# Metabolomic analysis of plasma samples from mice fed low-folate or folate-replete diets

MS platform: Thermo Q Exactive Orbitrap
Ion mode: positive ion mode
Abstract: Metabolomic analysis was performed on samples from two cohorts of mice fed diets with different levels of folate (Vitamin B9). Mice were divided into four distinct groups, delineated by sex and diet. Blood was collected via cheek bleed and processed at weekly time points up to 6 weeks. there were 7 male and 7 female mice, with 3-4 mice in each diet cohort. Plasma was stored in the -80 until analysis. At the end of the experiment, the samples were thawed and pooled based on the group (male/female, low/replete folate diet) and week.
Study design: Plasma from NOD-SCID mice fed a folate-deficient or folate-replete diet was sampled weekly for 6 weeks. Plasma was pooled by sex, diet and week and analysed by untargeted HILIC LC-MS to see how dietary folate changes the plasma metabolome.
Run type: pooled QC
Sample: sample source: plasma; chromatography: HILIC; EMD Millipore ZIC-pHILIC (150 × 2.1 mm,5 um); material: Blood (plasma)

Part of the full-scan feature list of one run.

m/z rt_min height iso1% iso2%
352.909 13.15 7.8e4 - -
318.938 13.15 6.5e4 - -
420.332 13.15 5.7e4 - -
617.178 13.15 5.6e4 - -
391.960 13.17 1.2e5 - -
275.164 13.19 5.2e4 - -
213.160 13.19 5.2e4 - -
382.876 13.22 1.3e5 - -
167.034 13.22 5.1e4 - -
304.899 13.24 1.2e5 - -
311.945 13.24 5.2e4 - -
202.922 13.24 5.1e4 - -
375.937 13.26 4.8e4 - -
164.067 13.36 1.0e5 - -
226.180 13.40 6.6e4 - -
474.893 13.40 4.9e4 - -
308.091 13.42 1.4e5 - -
115.075 13.50 5.2e4 - -
147.106 13.52 8.9e4 - -
246.181 13.52 8.8e4 - -
130.081 13.52 7.1e4 - -
393.290 13.54 6.0e4 - -
210.109 13.58 1.5e5 - -
85.084 13.58 7.8e4 - -
147.065 13.58 6.7e4 - -
359.164 13.60 2.2e5 - -
207.051 13.60 1.2e5 - -
315.187 13.60 1.1e5 - -
975.495 13.60 7.9e4 - -
353.147 13.60 5.9e4 - -
266.079 13.60 5.9e4 - -
225.090 13.60 5.1e4 - -
129.102 13.62 5.8e5 8 -
209.075 13.62 1.4e5 - -
112.076 13.62 5.8e4 - -
402.164 13.64 9.9e4 - -
101.107 13.64 6.7e4 - -
331.165 13.64 6.2e4 - -
147.119 13.66 1.2e5 - -
130.092 13.66 1.0e5 - -
154.123 13.66 8.3e4 - -
251.135 13.66 7.1e4 - -
191.103 13.66 5.1e4 - -
231.069 13.68 1.8e5 - -
90.095 13.68 9.6e4 - -
337.169 13.68 9.0e4 - -
185.069 13.68 7.9e4 - -
273.068 13.68 6.2e4 - -
363.046 13.70 9.8e4 - -
385.028 13.70 5.4e4 - -
148.110 13.72 1.4e5 - -
177.109 13.72 1.1e5 - -
192.080 13.72 8.6e4 - -
199.091 13.72 8.1e4 - -
249.067 13.72 6.0e4 - -
267.113 13.72 5.7e4 - -
136.100 13.72 5.5e4 - -
226.086 13.74 1.0e5 - -
358.200 13.76 2.4e5 - -
956.300 13.76 8.0e4 - -
225.052 13.78 7.5e4 - -
102.091 13.78 6.9e4 - -
228.232 13.80 5.1e4 - -
384.221 13.85 8.3e4 - -
375.937 13.85 5.3e4 - -
975.352 13.89 7.7e4 - -
853.368 13.91 1.5e5 - -
803.232 13.93 1.3e5 - -
803.290 13.95 2.3e5 - -
853.744 13.95 1.3e5 - -
910.528 13.95 1.3e5 - -
193.095 13.95 7.6e4 - -
910.595 13.95 7.5e4 - -
853.493 13.97 2.0e5 - -
803.406 13.97 1.6e5 - -
975.207 13.97 1.5e5 - -
910.127 13.97 1.5e5 90 -
803.171 13.97 1.5e5 - -
212.087 13.97 1.4e5 - -
910.061 13.97 1.2e5 - -
975.066 13.97 9.5e4 - -
858.177 13.97 5.8e4 - -
173.117 13.97 5.5e4 - -
853.556 13.99 3.4e5 - -
858.367 13.99 7.4e4 - -
858.490 13.99 6.7e4 - -
351.937 13.99 6.2e4 - -
218.936 13.99 5.5e4 - -
853.433 14.01 2.5e5 - -
803.466 14.01 1.8e5 - -
853.681 14.01 1.6e5 - -
910.260 14.01 1.5e5 - -
803.113 14.01 1.3e5 - -
803.643 14.01 8.6e4 - -
918.395 14.01 6.6e4 - -
145.986 14.01 5.0e4 - -
758.884 14.03 1.1e5 - -
975.279 14.05 1.5e5 - -
974.989 14.05 1.4e5 - -
758.604 14.05 8.6e4 - -
198.001 14.05 6.1e4 - -
175.111 14.07 3.5e5 - -
910.394 14.07 1.9e5 - -
918.126 14.07 1.0e5 - -
803.524 14.07 9.9e4 - -
175.131 14.07 9.2e4 - -
189.149 14.07 8.0e4 - -
420.332 14.07 6.4e4 - -
249.185 14.07 6.1e4 - -
853.867 14.09 9.7e4 - -
162.076 14.09 7.3e4 - -
70.065 14.11 2.2e5 - -
175.180 14.11 2.1e5 - -
853.617 14.11 1.3e5 - -
853.806 14.11 7.7e4 - -
179.090 14.13 1.4e5 - -
803.465 14.13 1.3e5 - -
235.057 14.13 9.0e4 - -
126.055 14.13 7.1e4 - -
259.075 14.13 6.8e4 - -
116.071 14.15 3.4e5 - -
371.212 14.15 6.4e4 - -
184.124 14.17 4.9e5 - -
82.014 14.17 7.8e4 - -
229.091 14.17 7.7e4 - -
241.065 14.17 5.2e4 - -
386.206 14.19 4.5e5 14 -
219.083 14.19 4.5e5 - -
803.347 14.19 2.0e5 - -
207.109 14.19 1.5e5 - -
157.108 14.19 1.5e5 - -
253.096 14.19 8.9e4 - -
238.115 14.19 8.8e4 - -
213.075 14.19 7.3e4 - -
331.002 14.19 6.4e4 - -
136.076 14.19 6.3e4 - -
70.065 14.21 2.4e5 - -
138.105 14.21 1.4e5 - -
396.214 14.21 7.0e4 - -
233.968 14.21 5.6e4 - -
175.125 14.23 3.1e5 - -
184.130 14.23 1.5e5 - -
975.489 14.23 9.2e4 - -
853.303 14.23 7.0e4 - -
175.146 14.23 5.8e4 - -
803.290 14.25 8.5e4 - -
185.118 14.25 6.9e4 - -
251.000 14.25 6.3e4 - -
452.322 14.25 5.5e4 - -
175.182 14.27 1.6e5 - -
175.060 14.27 1.3e5 - -
154.086 14.27 5.3e4 - -
167.104 14.29 1.2e5 - -
124.040 14.29 5.3e4 - -
74.068 14.29 5.0e4 - -
151.097 14.29 4.9e4 - -
102.091 14.33 5.6e4 - -
861.118 14.33 5.5e4 - -
910.057 14.39 5.5e4 - -
462.146 14.41 5.6e4 - -
148.116 14.43 4.8e4 - -
193.159 14.45 5.2e4 - -
122.006 14.45 5.0e4 - -
154.044 14.45 4.9e4 - -
975.425 14.47 8.6e4 - -
140.959 14.47 5.2e4 - -
156.138 14.49 5.9e4 - -
659.520 14.51 8.7e4 - -
215.016 14.53 5.4e4 - -
129.066 14.55 5.5e4 - -
769.105 14.57 9.5e4 - -
164.930 14.57 7.0e4 - -
189.135 14.61 4.5e5 - -
400.887 14.63 1.1e5 - -
803.230 14.65 5.6e4 - -
140.959 14.67 6.0e4 - -
74.068 14.67 5.1e4 - -
101.060 14.70 5.7e5 - -
96.957 14.70 5.9e4 - -
233.967 14.70 5.7e4 - -
102.091 14.70 5.0e4 - -
154.086 14.70 4.9e4 - -
803.646 14.72 7.8e4 - -
97.040 14.72 5.0e4 - -
234.918 14.74 6.2e4 - -
290.087 14.78 1.2e5 - -
122.006 14.78 5.2e4 - -
304.899 14.80 1.3e5 - -
452.321 14.82 5.6e4 - -
275.091 14.82 5.0e4 - -
193.159 14.84 4.9e4 - -
673.229 14.86 3.4e5 29 -
178.123 14.86 5.2e4 - -
195.123 14.88 6.1e4 - -
251.000 14.88 5.8e4 - -
393.290 14.88 5.1e4 - -
803.350 14.90 8.0e4 - -
140.959 14.96 5.4e4 - -
137.096 14.96 4.9e4 - -
136.076 14.98 6.7e4 - -
